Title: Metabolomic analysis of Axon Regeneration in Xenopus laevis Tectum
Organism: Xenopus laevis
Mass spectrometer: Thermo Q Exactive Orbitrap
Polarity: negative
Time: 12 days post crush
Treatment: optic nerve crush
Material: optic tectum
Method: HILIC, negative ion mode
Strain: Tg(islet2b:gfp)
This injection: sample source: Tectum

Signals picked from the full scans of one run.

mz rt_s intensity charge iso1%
148.0065 186 3.2e4 - -
381.1604 186 2.7e4 - -
391.1893 186 2.6e4 - -
328.1281 186 2.2e4 - -
300.0969 186 1.7e4 1 18
186.0013 186 1.6e4 - -
260.1406 186 1.4e4 - -
158.8459 186 1.4e4 - -
164.0040 186 1.3e4 - -
136.8609 186 1.3e4 - -
298.0966 186 1.2e4 - -
232.1090 186 1.1e4 - -
156.0558 186 1.1e4 - -
246.1248 186 1.0e4 - -
187.0023 186 9.5e3 - -
418.0812 186 9.4e3 - -
220.8140 186 8.3e3 - -
236.9845 186 7.9e3 - -
287.0781 186 7.4e3 - -
118.0036 186 7.1e3 - -
181.0361 186 7.0e3 - -
298.9431 186 6.0e3 - -
110.9989 186 5.5e3 - -
195.0505 186 4.8e3 - -
221.8522 186 4.1e3 - -
209.0613 186 3.8e3 - -
182.0219 186 3.8e3 - -
117.0195 186 3.6e3 - -
408.1793 186 3.3e3 - -
276.0990 186 3.2e3 - -
87.7231 186 2.7e3 - -
188.9991 186 2.7e3 - -
152.0223 186 2.4e3 - -
187.0186 186 2.4e3 - -
68.9944 187 4.2e4 - -
93.0067 187 1.5e4 - -
252.1088 187 3.4e3 - -
88.0027 187 3.2e3 - -
209.0038 187 3.1e3 - -
87.7238 187 2.3e3 - -
352.0728 188 2.6e4 1 18
190.9279 189 4.5e4 - -
208.9874 189 5.4e3 - -
275.8243 189 2.9e3 - -
273.8274 189 2.7e3 - -
84.9894 190 1.1e4 - -
224.9825 190 9.7e3 - -
248.9733 192 4.0e3 - -
163.9849 192 3.2e3 - -
187.8605 193 5.7e4 - -
180.8990 193 3.2e4 - -
170.8701 193 2.6e4 - -
137.0082 193 2.6e4 - -
186.0014 193 2.2e4 - -
172.8672 193 1.9e4 - -
189.9310 193 1.6e4 - -
118.0135 193 1.5e4 - -
130.9557 193 1.1e4 - -
178.8148 193 9.6e3 - -
182.8961 193 9.6e3 - -
146.9377 193 9.6e3 - -
176.8166 193 8.7e3 - -
204.9437 193 8.3e3 - -
135.0038 193 7.7e3 - -
155.9697 193 7.1e3 - -
88.0027 193 6.5e3 - -
188.9326 193 6.0e3 - -
142.8957 193 5.3e3 - -
89.0232 193 5.0e3 - -
197.8894 193 4.9e3 - -
103.0025 193 4.7e3 - -
215.8681 193 3.9e3 - -
87.7258 193 2.5e3 - -
225.7956 193 2.4e3 - -
172.0833 194 1.7e4 - -
196.9465 194 7.1e3 - -
264.9347 194 6.4e3 - -
179.9021 194 5.5e3 - -
172.0940 194 3.9e3 - -
164.0040 195 9.3e3 - -
164.8353 196 5.8e4 - -
180.9725 196 3.8e4 - -
135.0302 196 3.5e4 - -
234.9875 196 3.2e4 1 5
214.0215 196 2.5e4 - -
231.9315 196 2.3e4 - -
129.9748 196 1.7e4 - -
156.0557 196 1.4e4 1 16
316.9481 196 1.1e4 - -
187.0023 196 1.0e4 - -
221.8522 196 8.8e3 - -
219.8550 196 8.3e3 - -
422.2305 196 8.2e3 - -
245.9473 196 7.9e3 - -
325.1846 196 7.1e3 - -
298.9432 196 6.6e3 - -
265.0193 196 6.2e3 - -
311.1690 196 6.0e3 - -
115.0026 196 4.8e3 - -
135.0748 196 4.5e3 - -
192.0508 196 3.8e3 - -
197.8012 196 3.7e3 - -
162.8354 196 3.6e3 - -
210.0710 196 3.4e3 - -
129.0183 196 3.4e3 - -
302.0652 196 3.3e3 - -
157.8623 196 3.3e3 - -
254.0802 196 2.8e3 - -
87.7212 196 2.5e3 - -
190.0538 196 2.3e3 - -
173.0843 197 3.5e4 - -
196.8108 197 2.5e4 - -
174.0940 197 2.3e4 - -
215.1380 197 1.3e4 - -
185.0216 197 8.0e3 - -
172.0632 197 5.1e3 - -
172.1100 197 3.9e3 - -
287.1516 197 3.2e3 - -
220.0996 197 3.2e3 - -
276.0992 197 3.0e3 - -
286.0901 197 2.9e3 - -
288.0876 197 2.8e3 - -
218.0992 197 2.8e3 - -
789.4987 197 2.8e3 - -
247.1282 197 2.5e3 - -
776.5454 197 2.5e3 - -
172.0270 197 2.3e3 - -
172.0833 201 2.7e4 - -
172.0922 201 1.3e4 - -
135.0190 201 5.1e3 - -
152.0223 201 2.7e3 - -
218.0878 201 2.7e3 - -
195.8056 203 6.4e3 - -
84.9499 204 5.3e4 - -
193.8151 205 5.6e4 - -
186.0014 205 4.3e4 - -
146.9378 205 2.6e4 - -
144.9909 205 2.3e4 - -
138.8592 205 1.6e4 - -
221.8003 205 1.1e4 - -
137.0081 205 1.1e4 - -
197.8026 205 9.7e3 - -
182.0220 205 6.3e3 - -
258.9161 205 5.3e3 - -
207.9182 205 5.3e3 - -
296.9567 205 4.8e3 - -
265.8511 205 4.5e3 - -
286.0716 205 4.5e3 - -
353.0761 205 4.4e3 - -
215.8682 205 3.4e3 - -
194.9148 205 3.2e3 - -
423.2075 205 3.1e3 - -
301.0998 205 2.9e3 - -
181.8371 205 2.8e3 - -
459.1768 205 2.6e3 - -
804.5771 205 2.3e3 - -
178.9766 206 5.4e4 - -
68.9944 206 4.9e4 - -
157.8714 206 6.4e3 - -
139.0010 208 1.8e4 - -
137.0081 208 1.0e4 - -
164.0039 208 9.9e3 - -
235.9260 208 9.7e3 - -
153.9913 208 7.5e3 - -
288.0881 208 7.1e3 - -
162.9020 208 6.9e3 - -
195.8165 208 4.7e3 - -
181.8993 208 4.4e3 - -
146.9651 208 3.9e3 - -
240.8553 208 3.4e3 - -
172.0272 208 3.4e3 - -
789.5203 208 3.3e3 - -
233.1123 208 3.2e3 - -
87.7244 208 2.8e3 - -
337.0814 208 2.8e3 - -
103.0025 208 2.8e3 - -
187.0047 208 2.7e3 - -
220.1000 210 2.6e3 - -
162.9816 211 5.6e4 - -
172.0834 211 2.9e4 - -
144.9909 211 2.5e4 - -
352.0729 211 2.1e4 - -
300.0969 211 2.0e4 1 15
172.0904 211 1.8e4 - -
172.0840 211 1.6e4 - -
195.8056 211 1.2e4 - -
159.8683 211 7.0e3 - -
199.7989 211 7.0e3 - -
182.9880 211 6.7e3 - -
362.9700 211 5.5e3 - -
172.1110 211 5.5e3 - -
172.0644 211 4.4e3 - -
172.0950 211 4.3e3 - -
180.8116 211 4.3e3 - -
138.9059 211 3.2e3 - -
218.0873 211 2.6e3 - -
140.9118 211 2.4e3 - -
155.8733 212 5.8e4 - -
264.1356 212 3.5e3 - -
436.0718 212 3.0e3 - -
